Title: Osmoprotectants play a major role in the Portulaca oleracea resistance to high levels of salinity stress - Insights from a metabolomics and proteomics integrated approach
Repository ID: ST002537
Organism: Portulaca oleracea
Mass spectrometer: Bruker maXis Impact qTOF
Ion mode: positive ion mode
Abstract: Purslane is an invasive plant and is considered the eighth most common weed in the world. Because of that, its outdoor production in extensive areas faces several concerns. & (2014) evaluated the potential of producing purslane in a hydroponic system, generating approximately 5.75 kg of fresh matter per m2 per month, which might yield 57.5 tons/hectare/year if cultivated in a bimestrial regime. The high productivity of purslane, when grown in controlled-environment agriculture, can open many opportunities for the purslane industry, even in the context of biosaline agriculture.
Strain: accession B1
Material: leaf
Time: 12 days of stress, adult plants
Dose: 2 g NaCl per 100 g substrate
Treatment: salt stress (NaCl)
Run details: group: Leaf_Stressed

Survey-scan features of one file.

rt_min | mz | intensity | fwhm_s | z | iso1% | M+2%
0.08 | 399.2 | 2.3e3 | 2 | - | - | -
0.08 | 367.3 | 1.7e3 | 2 | - | - | -
0.08 | 531.5 | 1.7e3 | 1 | - | - | -
0.08 | 384.2 | 1.7e3 | 2 | - | - | -
0.08 | 339.3 | 3.2e3 | 2 | - | - | -
0.08 | 691.2 | 3.2e3 | 2 | - | - | -
0.08 | 537.3 | 2.6e3 | 2 | - | - | -
0.08 | 493.3 | 2.5e3 | 2 | - | - | -
0.08 | 829.7 | 2.5e3 | 1 | - | - | -
0.08 | 581.4 | 2.4e3 | 2 | - | - | -
0.08 | 341.3 | 2.4e3 | 2 | - | - | -
0.08 | 487.4 | 2.4e3 | 2 | - | - | -
0.08 | 563.5 | 2.4e3 | 2 | - | - | -
0.08 | 355.3 | 2.3e3 | 1 | - | - | -
0.08 | 443.3 | 2.2e3 | 2 | - | - | -
0.08 | 305.2 | 1.9e3 | 2 | - | - | -
0.08 | 449.3 | 1.8e3 | 1 | - | - | -
0.08 | 381.3 | 1.7e3 | 1 | - | - | -
0.08 | 765.2 | 1.7e3 | 1 | - | - | -
0.08 | 293.2 | 1.7e3 | 2 | - | - | -
0.08 | 405.3 | 1.6e3 | 2 | - | - | -
0.08 | 297.2 | 1.6e3 | 3 | - | - | -
0.09 | 591.5 | 3.2e3 | 1 | - | - | -
0.09 | 763.2 | 2.6e3 | 2 | 1 | 69 | -
0.09 | 365.3 | 2.6e3 | 2 | - | - | -
0.09 | 577.5 | 2.4e3 | 2 | - | - | -
0.09 | 575.4 | 2.3e3 | 2 | - | - | -
0.09 | 531.4 | 2.3e3 | 2 | - | - | -
0.09 | 239.2 | 2.1e3 | 4 | - | - | -
0.09 | 815.7 | 2.0e3 | 1 | - | - | -
0.09 | 619.4 | 2.0e3 | 2 | - | - | -
0.09 | 349.2 | 1.9e3 | 2 | - | - | -
0.09 | 122.1 | 1.9e3 | 3 | - | - | -
0.09 | 309.2 | 1.8e3 | 3 | - | - | -
0.09 | 281.1 | 1.5e3 | 1 | - | - | -
0.09 | 305.2 | 1.3e3 | 2 | - | - | -
0.09 | 181.1 | 1.6e3 | 3 | - | - | -
0.09 | 211.1 | 1.5e3 | 2 | - | - | -
0.10 | 861.5 | 3.1e3 | 2 | - | - | -
0.10 | 378.9 | 2.0e3 | 2 | - | - | -
0.10 | 975.5 | 3.2e3 | 3 | 1 | 51 | -
0.10 | 998.1 | 2.9e3 | 3 | - | - | -
0.10 | 952.8 | 2.8e3 | 3 | - | - | -
0.10 | 930.2 | 2.3e3 | 3 | - | - | -
0.10 | 884.5 | 2.2e3 | 3 | - | - | -
0.10 | 861.8 | 1.8e3 | 2 | - | - | -
0.10 | 669.4 | 1.3e3 | 2 | - | - | -
0.12 | 806.8 | 3.1e3 | 3 | - | - | -
0.12 | 288.9 | 2.9e3 | 4 | - | - | -
0.14 | 135.0 | 1.5e3 | 5 | - | - | -
0.14 | 175.0 | 2.6e3 | 3 | - | - | -
0.15 | 103.1 | 2.2e3 | 38 | - | - | -
0.17 | 218.0 | 2.1e3 | 35 | - | - | -
0.21 | 160.0 | 1.6e3 | 20 | - | - | -
0.21 | 177.0 | 1.8e3 | 9 | - | - | -
0.22 | 236.0 | 1.5e3 | 5 | - | - | -
0.22 | 119.1 | 1.3e3 | 2 | - | - | -
0.24 | 220.0 | 1.4e3 | 5 | - | - | -
0.31 | 236.0 | 1.5e3 | 5 | - | - | -
0.36 | 119.1 | 1.6e3 | 14 | - | - | -
0.38 | 220.0 | 1.3e3 | 4 | - | - | -
0.42 | 238.0 | 1.3e3 | 2 | - | - | -
0.70 | 160.0 | 2.4e3 | 3 | - | - | -
0.70 | 177.0 | 2.0e3 | 24 | - | - | -
0.70 | 236.0 | 1.6e3 | 2 | - | - | -
0.74 | 373.0 | 2.6e3 | 3 | - | - | -
0.74 | 106.1 | 1.6e3 | 6 | - | - | -
0.75 | 101.0 | 2.4e3 | 5 | - | - | -
0.75 | 585.9 | 1.7e3 | 3 | - | - | -
0.75 | 487.0 | 1.6e3 | 3 | - | - | -
0.75 | 95.1 | 1.3e3 | 2 | - | - | -
0.75 | 169.1 | 3.2e3 | 5 | - | - | -
0.75 | 706.4 | 2.3e3 | 3 | - | - | -
0.75 | 469.0 | 1.9e3 | 3 | - | - | -
0.75 | 432.9 | 1.6e3 | 3 | - | - | -
0.76 | 296.9 | 3.2e3 | 3 | - | - | -
0.76 | 470.9 | 3.0e3 | 3 | - | - | -
0.76 | 468.9 | 3.0e3 | 3 | - | - | -
0.76 | 528.9 | 2.8e3 | 3 | - | - | -
0.76 | 305.1 | 2.8e3 | 4 | - | - | -
0.76 | 334.0 | 2.8e3 | 4 | - | - | -
0.76 | 754.9 | 2.7e3 | 3 | - | - | -
0.76 | 317.0 | 2.7e3 | 3 | - | - | -
0.76 | 496.9 | 2.2e3 | 3 | - | - | -
0.76 | 119.6 | 2.1e3 | 4 | - | - | -
0.76 | 92.5 | 2.1e3 | 5 | - | - | -
0.76 | 707.9 | 2.0e3 | 3 | - | - | -
0.76 | 545.9 | 2.0e3 | 2 | - | - | -
0.76 | 140.1 | 1.9e3 | 4 | - | - | -
0.76 | 614.9 | 1.9e3 | 3 | - | - | -
0.76 | 659.9 | 1.8e3 | 2 | - | - | -
0.76 | 507.4 | 1.7e3 | 2 | - | - | -
0.76 | 650.9 | 1.7e3 | 2 | - | - | -
0.76 | 570.4 | 1.5e3 | 2 | - | - | -
0.76 | 273.0 | 1.4e3 | 4 | - | - | -
0.76 | 581.9 | 1.4e3 | 2 | - | - | -
0.76 | 173.1 | 3.1e3 | 5 | - | - | -
0.76 | 384.9 | 3.1e3 | 3 | - | - | -
0.76 | 543.9 | 3.0e3 | 3 | - | - | -
0.76 | 469.9 | 2.9e3 | 3 | - | - | -
0.76 | 284.0 | 2.7e3 | 3 | - | - | -
0.76 | 612.9 | 2.6e3 | 3 | 1 | 53 | -
0.76 | 193.1 | 2.5e3 | 3 | - | - | -
0.76 | 556.4 | 2.5e3 | 3 | - | - | -
0.76 | 707.4 | 2.4e3 | 3 | 1 | 67 | -
0.76 | 755.9 | 2.3e3 | 3 | 1 | 74 | -
0.76 | 518.9 | 2.3e3 | 3 | - | - | -
0.76 | 446.0 | 2.3e3 | 3 | - | - | -
0.76 | 649.9 | 2.1e3 | 3 | - | - | -
0.76 | 869.8 | 2.1e3 | 2 | 1 | 69 | -
0.76 | 649.4 | 2.0e3 | 3 | - | - | -
0.76 | 568.9 | 2.0e3 | 3 | - | - | -
0.76 | 764.9 | 2.0e3 | 2 | - | - | -
0.76 | 658.9 | 1.9e3 | 3 | - | - | -
0.76 | 752.9 | 1.9e3 | 2 | - | - | -
0.76 | 868.8 | 1.7e3 | 2 | - | - | -
0.76 | 534.9 | 1.7e3 | 2 | - | - | -
0.76 | 532.9 | 1.7e3 | 3 | - | - | -
0.76 | 569.4 | 1.6e3 | 2 | - | - | -
0.76 | 177.0 | 1.5e3 | 5 | - | - | -
0.76 | 697.9 | 1.4e3 | 2 | - | - | -
0.76 | 377.0 | 1.3e3 | 2 | - | - | -
0.77 | 542.9 | 3.2e3 | 3 | - | - | -
0.77 | 119.0 | 3.2e3 | 6 | - | - | -
0.77 | 544.9 | 3.1e3 | 3 | - | - | -
0.77 | 582.4 | 3.1e3 | 3 | - | - | -
0.77 | 304.1 | 2.8e3 | 3 | - | - | -
0.77 | 610.9 | 2.8e3 | 3 | 1 | 58 | -
0.77 | 151.0 | 2.7e3 | 5 | - | - | -
0.77 | 316.0 | 2.6e3 | 3 | - | - | -
0.77 | 554.9 | 2.5e3 | 3 | - | - | -
0.77 | 449.9 | 2.4e3 | 3 | - | - | -
0.77 | 705.9 | 2.4e3 | 2 | - | - | -
0.77 | 383.9 | 2.3e3 | 3 | - | - | -
0.77 | 498.9 | 2.2e3 | 3 | - | - | -
0.77 | 282.0 | 2.1e3 | 3 | - | - | -
0.77 | 487.0 | 2.0e3 | 2 | - | - | -
0.77 | 554.4 | 2.0e3 | 3 | - | - | -
0.77 | 161.1 | 1.9e3 | 4 | - | - | -
0.77 | 650.4 | 1.8e3 | 2 | - | - | -
0.77 | 507.9 | 1.8e3 | 3 | - | - | -
0.77 | 648.9 | 1.8e3 | 2 | - | - | -
0.77 | 471.9 | 1.7e3 | 2 | - | - | -
0.77 | 630.9 | 1.6e3 | 3 | - | - | -
0.77 | 471.0 | 1.6e3 | 3 | - | - | -
0.77 | 226.0 | 1.5e3 | 1 | - | - | -
0.77 | 494.9 | 1.5e3 | 2 | - | - | -
0.77 | 656.9 | 1.4e3 | 2 | - | - | -
0.77 | 634.9 | 1.3e3 | 2 | - | - | -
0.77 | 488.0 | 1.3e3 | 2 | - | - | -
0.77 | 754.4 | 1.3e3 | 2 | - | - | -
0.77 | 641.3 | 1.2e3 | 1 | - | - | -
0.77 | 269.9 | 3.1e3 | 4 | - | - | -
0.77 | 90.5 | 3.0e3 | 5 | - | - | -
0.77 | 706.9 | 2.4e3 | 3 | - | - | -
0.77 | 374.0 | 2.1e3 | 3 | - | - | -
0.77 | 763.9 | 2.0e3 | 3 | - | - | -
0.77 | 115.0 | 1.7e3 | 4 | - | - | -
0.77 | 86.5 | 1.7e3 | 4 | - | - | -
0.77 | 546.9 | 1.5e3 | 3 | - | - | -
0.77 | 225.0 | 1.4e3 | 3 | - | - | -
0.77 | 123.0 | 1.4e3 | 4 | - | - | -
0.77 | 450.9 | 1.4e3 | 1 | - | - | -
0.78 | 306.0 | 3.2e3 | 4 | - | - | -
0.78 | 413.9 | 2.0e3 | 5 | - | - | -
0.78 | 291.0 | 2.0e3 | 3 | - | - | -
0.78 | 94.0 | 1.7e3 | 4 | - | - | -
0.78 | 199.1 | 1.7e3 | 3 | - | - | -
0.78 | 497.9 | 1.6e3 | 2 | - | - | -
0.79 | 265.0 | 2.9e3 | 3 | - | - | -
0.79 | 141.0 | 1.3e3 | 3 | - | - | -
0.79 | 102.0 | 1.8e3 | 4 | - | - | -
0.79 | 109.6 | 1.2e3 | 5 | - | - | -
0.81 | 160.0 | 1.8e3 | 2 | - | - | -
0.83 | 406.8 | 2.5e3 | 2 | - | - | -
0.83 | 474.8 | 2.1e3 | 2 | - | - | -
0.83 | 724.7 | 1.8e3 | 2 | - | - | -
0.83 | 556.8 | 1.8e3 | 1 | - | - | -
0.83 | 656.7 | 1.6e3 | 1 | - | - | -
0.83 | 238.9 | 1.6e3 | 2 | - | - | -
0.83 | 572.7 | 2.4e3 | 2 | - | - | -
0.83 | 740.7 | 1.5e3 | 2 | - | - | -
0.84 | 594.7 | 2.5e3 | 3 | - | - | -
0.84 | 680.7 | 2.1e3 | 1 | - | - | -
0.84 | 512.8 | 1.9e3 | 1 | - | - | -
0.84 | 574.7 | 1.5e3 | 1 | - | - | -
0.85 | 376.8 | 3.2e3 | 2 | - | - | -
0.85 | 862.6 | 3.1e3 | 2 | - | - | -
0.85 | 612.7 | 2.9e3 | 2 | - | - | -
0.85 | 948.6 | 2.9e3 | 2 | - | - | -
0.85 | 780.6 | 2.8e3 | 2 | - | - | -
0.85 | 846.6 | 2.8e3 | 2 | - | - | -
0.85 | 696.7 | 2.6e3 | 2 | - | - | -
0.85 | 628.7 | 2.6e3 | 2 | - | - | -
0.85 | 712.7 | 2.5e3 | 2 | - | - | -
0.85 | 678.7 | 2.5e3 | 2 | - | - | -
0.85 | 864.6 | 2.5e3 | 1 | - | - | -
0.85 | 762.7 | 2.3e3 | 2 | - | - | -
0.85 | 796.6 | 2.3e3 | 1 | - | - | -
0.85 | 462.8 | 2.3e3 | 2 | - | - | -
